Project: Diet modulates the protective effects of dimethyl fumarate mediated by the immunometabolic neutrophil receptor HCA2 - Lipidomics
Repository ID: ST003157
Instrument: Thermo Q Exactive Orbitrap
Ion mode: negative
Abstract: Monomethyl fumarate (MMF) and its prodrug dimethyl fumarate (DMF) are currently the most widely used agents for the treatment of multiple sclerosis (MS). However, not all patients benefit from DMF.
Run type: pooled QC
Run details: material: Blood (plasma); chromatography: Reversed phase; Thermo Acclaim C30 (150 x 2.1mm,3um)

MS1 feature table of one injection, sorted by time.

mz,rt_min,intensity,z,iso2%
950.6154,13.32,8.8e4,1,30
932.5268,13.32,6.6e4,-,-
912.5396,13.32,5.4e4,1,-
868.6116,13.32,4.9e4,1,-
1018.6055,13.32,4.5e4,1,-
1086.5937,13.32,3.7e4,-,-
872.6425,13.32,3.0e4,-,-
994.6033,13.35,2.4e5,1,18
897.6362,13.35,2.3e5,1,14
769.6258,13.35,1.8e5,1,-
1062.5920,13.35,1.7e5,1,21
965.6240,13.35,1.4e5,1,16
1033.6119,13.35,1.1e5,1,16
866.6321,13.35,9.4e4,1,-
844.5510,13.35,9.1e4,1,-
1101.5988,13.35,7.8e4,1,-
394.8917,13.35,6.3e4,-,-
1169.5881,13.35,6.3e4,1,-
1237.5758,13.35,4.9e4,1,-
980.5271,13.35,4.2e4,1,-
1305.5628,13.35,3.5e4,1,-
771.5777,13.35,3.4e4,-,-
1140.5326,13.35,3.3e4,-,-
767.4466,13.38,7.6e4,-,-
777.4750,13.38,6.1e4,1,-
757.4172,13.38,4.0e4,-,-
649.5427,13.38,3.8e4,-,-
1208.5205,13.38,3.0e4,-,-
759.4143,13.38,2.8e4,-,-
812.5479,13.42,1.1e5,1,-
880.5355,13.42,6.7e4,1,-
1016.5115,13.42,4.6e4,1,-
472.8351,13.42,3.2e4,-,-
1084.4988,13.42,3.1e4,-,-
408.9076,13.42,3.1e4,-,-
734.8320,13.42,3.0e4,-,-
486.8512,13.42,2.7e4,-,-
948.5233,13.46,5.2e4,1,-
1468.8970,13.49,1.4e5,1,35
666.8436,13.49,3.9e4,-,-
